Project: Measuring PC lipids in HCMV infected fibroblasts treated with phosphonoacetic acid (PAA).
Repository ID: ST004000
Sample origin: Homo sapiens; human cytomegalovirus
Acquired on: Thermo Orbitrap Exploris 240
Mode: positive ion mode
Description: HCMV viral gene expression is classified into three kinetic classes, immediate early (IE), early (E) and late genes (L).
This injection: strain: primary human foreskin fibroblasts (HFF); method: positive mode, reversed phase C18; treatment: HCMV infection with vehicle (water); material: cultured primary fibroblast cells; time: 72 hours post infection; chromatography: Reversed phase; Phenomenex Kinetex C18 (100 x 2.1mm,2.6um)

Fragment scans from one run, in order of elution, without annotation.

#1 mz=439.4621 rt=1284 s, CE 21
mz,I
50.4137,88
59.6536,100
66.5037,92
66.6202,90
110.5224,91

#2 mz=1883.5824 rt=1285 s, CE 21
mz,I
184.6728,69
226.2252,76
374.1353,70
419.3322,73
420.1420,64
485.7190,73
809.3158,71
893.7129,71
1547.5804,100

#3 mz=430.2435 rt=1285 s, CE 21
mz,I
60.0809,18
66.9889,6
84.0018,6
113.1137,7
154.8452,6
158.9641,100
190.2208,6
360.9832,8
365.9108,6
430.2433,62

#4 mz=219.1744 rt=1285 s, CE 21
mz,I
117.0335,2
141.0352,2
149.0166,2
173.0768,2
177.0908,2
219.1742,100

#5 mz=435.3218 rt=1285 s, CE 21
mz,I
74.1735,24
84.7324,25
88.2577,25
247.0507,30
435.3248,100

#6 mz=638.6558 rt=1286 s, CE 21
mz,I
80.9856,12
102.1277,100
103.1312,18
105.0873,14
180.2160,12
187.1855,13
192.8798,13
202.8224,14
356.8577,13
367.9461,16
384.3881,16
619.9321,14

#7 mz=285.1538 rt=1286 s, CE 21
mz,I
116.9660,37
159.0132,61
194.1259,6
199.0442,13
201.0599,47
202.0685,4
241.0907,18
243.1072,65
285.1539,100

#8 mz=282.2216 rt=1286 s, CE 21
mz,I
53.9229,4
65.0275,4
77.8950,5
93.8636,4
122.0552,4
145.1421,4
228.9754,4
260.8569,5
282.2219,100

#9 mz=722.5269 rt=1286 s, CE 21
mz,I
80.0539,2
90.8928,2
269.7944,2
292.9002,2
318.6786,2
350.0599,2
364.7962,2
495.2639,12
551.3268,20
607.3901,26
638.3253,2
663.4527,29
712.2342,3
722.5264,100

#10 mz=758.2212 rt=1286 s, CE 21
mz,I
135.8234,3
149.0449,9
167.0557,5
221.0843,5
225.0428,8
239.0954,4
281.0506,15
285.0097,3
299.0618,28
341.0174,10
355.0705,14
359.0274,15
415.0359,16
429.0884,15
503.1070,10
647.2180,4
703.3325,3
758.2216,100

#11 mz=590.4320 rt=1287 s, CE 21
mz,I
79.9594,15
98.9192,15
102.1277,100
143.1520,17
296.2844,14
329.8420,16
330.8446,21
590.4333,24

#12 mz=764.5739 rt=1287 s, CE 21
mz,I
102.1277,100
764.5742,36

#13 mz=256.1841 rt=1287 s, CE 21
mz,I
88.0756,1
125.1073,1
194.0092,4
256.1839,100

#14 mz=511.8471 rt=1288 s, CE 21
mz,I
90.9980,63
268.2981,68
327.2010,100
375.1779,73
440.8092,69

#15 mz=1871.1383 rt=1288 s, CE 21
mz,I
151.5630,89
167.1402,88
278.5691,95
455.3405,94
682.0120,88
712.6154,98
713.9830,93
856.9357,99
1121.3990,97
1851.6405,100

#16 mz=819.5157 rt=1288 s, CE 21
mz,I
156.1749,100
163.8798,75
314.2452,57
656.0549,64

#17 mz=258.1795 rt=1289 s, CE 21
mz,I
112.9558,3
120.1155,3
128.8371,3
148.9850,3
165.1132,3
196.0054,9
251.9179,3
258.1790,100

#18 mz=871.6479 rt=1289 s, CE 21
mz,I
105.0291,9
116.9471,9
203.0850,50
209.2009,100
264.2859,9

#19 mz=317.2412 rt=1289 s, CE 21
mz,I
101.9960,10
102.1277,100
168.9384,9
234.1732,9

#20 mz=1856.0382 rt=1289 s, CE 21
mz,I
248.6520,67
251.7060,77
435.6558,75
798.3287,85
800.4869,80
950.4101,75
1348.0101,78
1357.8762,100
1406.7880,76
1722.4115,85

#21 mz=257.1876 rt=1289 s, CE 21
mz,I
76.9714,1
130.9822,1
168.9647,1
194.0102,1
195.0128,3
196.0049,1
201.8157,1
257.1876,100

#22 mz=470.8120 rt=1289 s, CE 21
mz,I
68.0690,41
227.9955,42
363.7892,100
380.0887,41
381.8002,46
407.6519,38
408.7870,58
434.3205,46

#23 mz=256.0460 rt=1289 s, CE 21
mz,I
125.1073,8
194.0093,59
256.0461,100

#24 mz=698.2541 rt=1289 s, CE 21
mz,I
74.0967,19
82.9113,15
114.1380,18
221.0845,22
225.0429,25
239.0949,47
295.1028,44
369.1225,17
445.3983,16
489.4027,16
492.7803,20
563.1580,17
612.7391,17
681.2231,19
698.2555,100

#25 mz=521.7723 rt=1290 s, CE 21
mz,I
82.9497,16
220.0078,17
267.1145,16
330.8449,100
464.2916,20
521.7707,25

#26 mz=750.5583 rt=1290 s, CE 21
mz,I
88.1120,100
750.5584,54

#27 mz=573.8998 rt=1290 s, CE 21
mz,I
130.9491,81
296.0558,82
338.0402,77
446.0688,100

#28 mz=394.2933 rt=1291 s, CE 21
mz,I
51.0448,40
122.1094,40
150.0268,66
152.8857,36
164.0837,39
187.2320,43
209.1179,100
229.9987,38
234.1167,40
241.1694,37
373.3477,42

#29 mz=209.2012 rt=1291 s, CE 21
mz,I
149.0233,4
167.0339,1
209.2011,100

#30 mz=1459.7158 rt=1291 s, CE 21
mz,I
215.9774,83
272.0782,86
363.9104,89
385.2462,87
430.8892,87
741.2795,100
1005.7313,78
1149.8340,88
